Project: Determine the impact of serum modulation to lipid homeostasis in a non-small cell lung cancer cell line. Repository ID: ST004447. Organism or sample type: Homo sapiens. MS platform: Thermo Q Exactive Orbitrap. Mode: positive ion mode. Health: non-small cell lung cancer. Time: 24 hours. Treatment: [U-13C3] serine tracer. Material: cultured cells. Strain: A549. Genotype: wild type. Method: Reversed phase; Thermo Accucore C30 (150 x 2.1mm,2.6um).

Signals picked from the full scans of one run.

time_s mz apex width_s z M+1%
1587 791.610 1.1e5 6 - -
1587 477.464 8.6e4 78 - -
1587 706.649 2.1e5 8 1 60
1589 283.169 1.1e5 555 - -
1589 446.119 9.4e4 220 - -
1591 921.867 2.2e5 13 1 37
1592 628.602 1.4e5 8 1 39
1593 920.864 3.1e5 14 - -
1596 890.854 1.4e5 13 1 65
1599 453.239 8.6e4 22 - -
1600 591.572 8.4e4 9 - -
1600 869.792 1.8e5 9 - -
1601 894.848 2.3e5 11 1 64
1602 1008.895 5.4e5 9 1 73
1602 1062.941 3.4e5 10 1 81
1602 870.796 1.3e5 8 - -
1604 991.866 2.2e5 13 - -
1604 989.919 1.2e5 17 - -
1604 703.708 8.6e4 6 - -
1605 680.632 3.7e5 8 1 40
1605 1292.311 8.2e4 54 - -
1606 992.869 1.6e5 10 - -
1606 1333.319 1.4e5 8 1 109
1607 1293.218 1.3e5 5 1 95
1608 1331.232 2.4e5 6 1 105
1608 843.776 2.0e5 8 1 51
1608 802.728 1.2e5 6 - -
1608 485.112 1.0e5 35 - -
1608 243.210 9.9e4 9 - -
1608 778.230 9.9e4 137 - -
1608 696.666 3.8e5 9 1 52
1608 565.556 1.9e5 7 - -
1608 1327.200 1.8e5 8 - -
1608 1349.269 1.0e5 8 - -
1608 1332.083 9.7e4 9 - -
1608 1206.332 9.4e4 79 - -
1609 1029.837 8.9e4 9 1 89
1610 689.562 2.7e5 10 1 45
1610 1340.161 1.4e5 7 1 87
1610 989.947 1.2e5 8 - -
1610 807.683 1.2e5 9 1 61
1610 1331.081 1.2e5 9 - -
1611 1345.248 3.7e5 7 1 110
1611 965.850 3.5e5 13 1 65
1611 702.213 3.4e5 948 - -
1611 1088.956 2.6e5 8 1 69
1612 425.311 9.3e4 342 - -
1612 516.292 8.4e4 76 - -
1614 1371.265 9.6e4 16 1 126
1614 1012.926 3.6e5 23 - -
1616 1013.929 2.6e5 19 1 46
1616 940.838 1.6e5 16 - -
1617 1036.926 3.3e5 12 1 81
1617 725.620 1.3e5 6 1 66
1618 984.894 8.1e4 9 - -
1618 939.834 2.4e5 16 - -
1621 1010.910 2.5e5 8 1 71
1621 682.649 1.7e5 8 1 59
1622 1293.217 4.6e5 8 1 108
1622 1298.172 8.4e4 5 1 105
1622 746.681 6.2e5 9 1 55
1622 1038.939 2.1e5 18 - -
1622 594.160 1.9e5 410 - -
1622 1308.235 1.1e5 6 1 51
1622 937.890 1.1e5 17 - -
1623 1307.234 8.3e4 6 - -
1623 751.635 8.2e4 6 - -
1624 962.928 9.1e4 5 1 67
1624 1272.157 5.5e5 6 1 96
1624 1250.177 1.8e5 7 1 99
1624 909.260 1.4e5 291 - -
1624 1048.925 1.3e5 8 1 64
1625 670.651 1.1e5 8 - -
1627 913.819 1.7e5 11 1 72
1627 998.287 9.5e4 8 - -
1627 1397.280 9.1e4 6 1 91
1628 777.652 1.6e5 7 1 63
1629 1022.911 8.1e4 8 - -
1629 1001.929 2.2e5 12 1 35
1632 1000.925 2.8e5 11 - -
1632 817.884 8.2e4 6 - -
1633 1064.956 1.9e5 10 1 66
1633 976.917 1.0e5 9 - -
1634 974.910 4.7e5 10 - -
1636 975.914 3.4e5 11 - -
1638 682.649 3.4e5 8 1 43
1638 661.589 8.4e4 8 - -
1638 656.633 3.0e5 8 1 45
1640 949.898 1.7e5 23 1 38
1640 1280.350 8.5e4 65 - -
1642 798.712 4.0e5 7 1 51
1643 382.279 2.2e5 937 - -
1650 1067.895 8.7e4 8 1 92
1652 948.894 2.4e5 23 - -
1654 1019.897 2.0e5 10 1 60
1654 892.869 1.3e5 12 1 72
1655 1036.926 6.3e5 8 1 76
1656 656.633 1.4e5 8 1 47
1656 923.883 1.6e5 11 1 31
1658 922.879 2.2e5 11 - -
1659 993.881 3.1e5 10 1 75
1660 866.853 2.6e5 8 1 69
1661 1009.855 9.8e4 17 - -
1661 574.558 1.8e5 436 - -
1662 453.238 9.6e4 26 - -
1662 1354.370 9.1e4 64 - -
1663 1041.961 1.0e5 23 - -
1663 1091.974 9.8e4 7 - -
1663 984.275 8.3e4 47 - -
1667 1064.956 4.0e5 7 1 74
1669 701.620 2.4e5 8 1 47
1670 1280.350 8.4e4 150 - -
1671 1012.927 9.6e4 8 1 62
1672 722.680 2.3e5 9 1 61
1672 1038.941 2.2e5 10 - -
1673 1067.974 8.4e4 12 - -
1674 748.696 4.9e5 8 1 59
1674 279.159 3.1e5 912 - -
1674 1039.944 1.8e5 8 - -
1674 1228.298 9.3e4 200 - -
1674 549.416 8.6e4 81 - -
1674 967.865 2.9e5 12 1 65
1674 578.437 8.8e4 29 - -
1677 965.921 1.5e5 13 - -
1677 774.712 4.1e5 9 1 60
1677 1090.972 2.5e5 8 1 86
1679 250.038 8.9e4 442 - -
1681 941.851 1.5e5 9 1 59
1681 1028.956 1.3e5 9 1 64
1684 1064.956 2.3e5 8 1 76
1684 800.727 2.4e5 8 1 65
1685 1003.944 2.1e5 10 - -
1685 848.515 8.5e4 385 - -
1686 1329.223 8.5e4 5 - -
1687 675.604 2.7e5 7 1 55
1687 808.811 1.2e5 10 1 72
1688 1323.264 1.8e5 5 1 108
1688 1328.219 8.1e4 6 - -
1695 322.176 1.1e5 6 - -
1696 1002.941 2.7e5 11 - -
1696 951.914 1.0e5 12 - -
1698 826.743 9.1e4 6 1 68
1700 1066.972 1.6e5 9 1 81
1702 481.156 1.3e5 223 - -
1702 379.238 6.8e5 574 - -
1702 976.926 4.4e5 9 1 74
1702 509.475 3.2e5 550 - -
1702 1090.972 8.6e4 7 1 76
1703 338.217 1.8e5 957 - -
1703 1042.972 2.8e5 13 1 64
1704 1040.957 1.5e5 8 1 72
1704 397.237 1.1e5 692 - -
1705 255.174 8.8e4 365 - -
1706 1064.956 9.6e4 9 1 73
1709 950.910 2.4e5 9 1 70
1709 1092.987 8.6e4 8 1 64
1713 822.827 1.1e5 9 1 59
1714 894.884 8.3e4 6 - -
1715 1292.311 9.0e4 153 - -
1717 750.711 2.5e5 8 1 57
1721 384.295 2.4e5 979 - -
1722 1021.912 1.6e5 9 - -
1724 1018.964 4.0e5 9 1 30
1724 1022.915 1.2e5 8 1 38
1728 995.896 3.2e5 9 1 70
1729 287.200 1.2e5 610 - -
1729 724.696 6.2e5 8 1 55
1729 729.652 1.1e5 6 1 48
1730 369.351 3.7e5 9 1 24
1732 776.727 5.4e5 8 1 47
1734 566.572 8.8e4 420 - -
1736 380.241 1.8e5 469 - -
1737 969.881 1.6e5 8 1 52
1738 1206.331 8.6e4 78 - -
1739 339.345 5.9e5 622 - -
1739 518.497 1.4e5 307 - -
1741 836.842 1.6e5 9 1 51
1743 355.368 1.3e5 523 - -
1743 1186.288 1.0e5 260 - -
1744 329.211 1.3e5 576 - -
1744 226.042 9.3e4 371 - -
1744 594.601 8.1e4 423 - -
1747 630.622 9.6e4 361 - -
1748 630.331 1.7e5 234 - -
1748 1030.972 9.1e4 23 - -
1748 481.443 2.9e5 500 - -
1751 698.680 1.2e5 8 1 49
1752 341.304 1.1e5 542 - -
1753 1004.957 2.3e5 10 1 62
1754 442.337 5.1e5 982 - -
1754 516.292 9.3e4 177 - -
1754 406.138 1.6e5 880 - -
1755 281.051 2.1e5 749 - -
1755 340.357 8.1e4 202 - -
1756 436.217 3.4e5 979 - -
1756 1250.300 1.1e5 66 - -
1757 297.082 6.6e5 897 - -
1758 554.176 7.1e5 964 - -
1758 227.022 1.5e5 536 - -
1758 652.187 1.4e5 446 - -
1758 297.184 1.1e5 370 - -
1760 336.325 8.7e4 407 - -
1761 310.143 1.5e5 427 - -
1762 978.941 1.4e5 9 1 68
1762 269.153 1.4e5 634 - -
1765 587.311 8.8e4 555 - -
1769 1044.988 2.4e5 23 - -
1770 547.531 9.5e4 335 - -
1772 1100.274 1.1e5 424 - -
1774 778.743 5.2e5 8 1 53
1774 285.184 2.3e5 679 - -
1774 1045.991 1.6e5 22 - -
1774 369.351 1.4e5 8 - -
1775 1314.313 1.2e5 228 - -
1775 321.314 8.3e4 409 - -
1775 910.257 8.1e4 321 - -
1776 338.253 2.9e5 968 - -
1776 357.146 1.4e5 528 - -
1777 593.569 1.2e5 417 - -
1777 1020.979 2.5e5 10 1 31
1779 1292.311 1.1e5 82 - -
1779 1023.927 1.0e5 8 1 70
1783 267.171 2.2e5 957 - -
1783 546.528 2.2e5 482 - -
1783 371.162 1.6e5 651 - -
1784 271.169 4.0e5 588 - -
1785 464.212 5.0e5 981 - -
1785 299.200 1.9e5 517 - -
1788 403.232 1.1e5 566 - -
1789 757.683 1.9e5 8 1 51
1790 236.113 6.0e5 914 - -
1790 369.351 4.4e5 9 1 29
1790 992.957 5.2e5 9 1 77
1795 864.872 9.5e4 10 1 60
1795 836.237 9.4e4 291 - -
1799 557.409 1.0e5 347 - -
1800 493.480 1.0e5 336 - -
1801 537.506 2.5e5 524 - -
1801 219.195 1.5e5 604 - -
1801 269.189 1.5e5 572 - -
1801 510.478 1.2e5 369 - -
1803 844.224 1.6e5 487 - -
1804 1122.275 9.0e4 252 - -
1805 225.043 5.6e5 823 - -
1805 588.176 8.6e4 343 - -
1805 578.437 8.5e4 99 - -
1807 271.205 1.4e5 452 - -
1808 299.061 5.3e5 924 - -
1808 551.270 5.2e5 982 - -
1808 565.538 1.6e5 487 - -
1808 240.232 9.8e4 424 - -
1810 313.179 1.2e5 463 - -
1812 538.508 1.0e5 435 - -
1812 539.522 1.9e5 318 1 26
1812 1280.350 9.5e4 110 - -
1814 322.176 8.6e4 5 - -
1815 1073.019 1.0e5 18 - -
1817 401.268 8.3e4 490 - -
1818 726.711 8.4e4 6 - -
1819 223.096 1.9e5 593 - -
1819 766.743 1.1e5 10 - -
1819 251.149 1.0e5 521 - -
1822 389.111 3.5e5 891 - -
1822 480.157 3.9e5 898 - -
1822 315.195 1.8e5 519 - -
1822 235.119 1.8e5 455 - -
1822 588.316 1.1e5 283 - -
1822 391.284 8.8e4 518 - -
1822 541.793 8.2e4 17 - -
1823 285.100 2.1e5 589 - -
1823 343.105 1.4e5 696 - -
1823 344.225 1.3e5 286 - -
1823 718.385 8.6e4 84 - -
1824 232.075 2.9e5 610 - -
1826 543.339 8.7e4 51 - -
1826 453.238 8.6e4 162 - -
1829 388.393 1.6e5 949 - -
1829 602.589 1.4e5 384 - -
1831 311.164 1.0e5 425 - -
1831 253.195 9.9e4 510 - -
1831 586.335 9.9e4 253 - -
1831 520.395 8.4e4 150 - -
1832 463.130 2.9e5 894 - -
1832 1048.007 1.2e5 11 - -
1833 555.176 2.9e5 895 - -
1833 556.173 2.0e5 784 - -
1833 332.119 1.4e5 464 - -
1833 304.248 9.6e4 585 - -
1834 372.100 2.2e5 595 - -
1835 483.459 2.0e5 358 - -
1835 1047.004 1.4e5 11 - -
1835 299.079 8.9e4 483 - -
1836 1036.261 1.3e5 429 - -
1836 301.216 8.1e4 368 - -
1836 225.060 9.5e4 395 - -
1839 313.273 8.3e4 482 - -
1840 303.195 8.6e4 520 - -
1841 316.227 8.8e4 372 - -
1842 301.179 1.3e5 651 - -
1842 607.456 8.2e4 15 - -
1846 419.315 1.1e5 794 - -
1846 250.086 2.6e5 651 - -
1847 780.211 1.8e5 445 - -
1847 482.447 8.8e4 414 - -
1847 571.303 5.8e5 985 - -
1847 909.260 1.4e5 197 - -
1847 578.437 8.6e4 86 - -
1848 630.331 1.6e5 22 - -
1850 249.185 8.3e4 508 - -
1853 1020.988 8.1e4 26 - -
1853 786.717 8.4e4 10 - -
1855 785.714 1.4e5 11 - -
1856 369.351 2.9e5 11 1 25
1858 1314.313 1.2e5 122 - -
1861 465.448 9.5e4 305 - -
1861 272.172 8.2e4 496 - -
1868 538.145 1.3e5 696 - -
1870 390.110 8.5e4 496 - -
1870 289.058 1.1e5 352 - -
1871 283.121 1.6e5 580 - -
1873 1101.050 8.8e4 11 1 77
1880 468.389 1.4e5 905 - -
1881 322.176 9.6e4 8 - -
1881 538.287 9.7e4 276 - -
1883 477.464 1.1e5 423 - -
1883 716.199 1.8e5 434 - -
1888 595.585 8.4e4 337 - -
1889 369.351 1.1e5 10 - -
1890 754.743 2.2e5 10 1 56
1891 511.490 2.4e5 333 - -
1891 292.133 1.5e5 544 - -
1892 327.159 8.3e4 417 - -
1893 1354.369 8.2e4 93 - -
1895 299.164 9.7e4 535 - -
1895 556.405 3.3e5 1043 - -
1895 644.492 8.1e4 423 - -
1896 417.228 4.8e5 927 - -
1897 763.415 8.8e4 494 - -
1897 613.162 8.4e4 234 - -
1910 760.463 8.2e4 565 - -
1912 1378.324 1.1e5 260 - -
1913 718.385 8.3e4 200 - -
1914 298.081 1.3e5 720 - -
1926 543.339 8.1e4 26 - -
1929 808.790 8.4e4 10 - -
1930 630.331 1.6e5 149 1 37
1932 512.494 1.0e5 211 - -
1935 438.306 8.5e4 594 - -
1936 453.238 9.6e4 176 - -
1939 908.235 1.2e5 44 - -
1941 287.079 1.8e5 535 - -
1941 523.452 1.6e5 301 1 39
1941 338.144 1.5e5 579 - -
1941 322.176 8.1e4 6 - -
1947 300.061 1.1e5 614 - -
1948 607.456 8.7e4 7 - -
1949 1354.368 8.6e4 50 - -
1950 549.415 9.2e4 31 - -
1953 224.063 1.4e5 561 - -
1953 381.297 1.1e5 246 - -
1972 209.081 1.4e5 761 - -
1972 353.266 9.7e4 281 - -
1972 1132.313 8.6e4 151 - -
1973 782.774 1.9e5 12 1 64
1974 369.351 9.3e4 10 - -
1980 522.204 1.6e5 893 - -
1980 682.486 8.8e4 414 - -
1981 285.148 8.5e4 452 - -
1982 596.290 8.2e4 589 - -
1983 607.546 9.7e4 314 - -
1983 549.415 9.1e4 90 - -
1984 449.432 9.3e4 419 - -
1984 579.514 1.3e5 407 1 30
1984 673.492 8.2e4 22 - -
1985 342.107 1.7e5 687 - -
1985 1292.311 8.2e4 121 - -
1987 984.274 8.2e4 199 - -
1987 516.292 8.7e4 142 - -
1995 567.555 1.0e5 251 - -
1998 269.069 1.0e5 836 - -
1999 505.496 8.4e4 432 - -
2007 578.437 8.2e4 113 - -
2008 360.323 3.8e5 273 - -
2008 551.483 2.3e5 427 - -
2008 500.379 6.3e5 985 - -
2008 972.249 1.1e5 47 - -
2012 1015.180 1.1e5 97 - -
2023 520.395 9.2e4 118 - -
2025 721.576 1.2e5 107 - -
2026 311.146 8.3e4 190 - -
2027 361.326 9.6e4 192 - -
2028 951.168 8.9e4 107 - -
2028 1335.242 8.1e4 60 - -
2029 1143.205 9.1e4 64 - -
2033 368.425 4.0e5 309 1 26
2034 1079.192 9.9e4 114 - -
2034 203.052 1.6e5 56 - -
2039 384.193 1.9e5 108 - -
2041 1207.218 8.4e4 109 - -
2043 688.200 8.2e4 6 - -
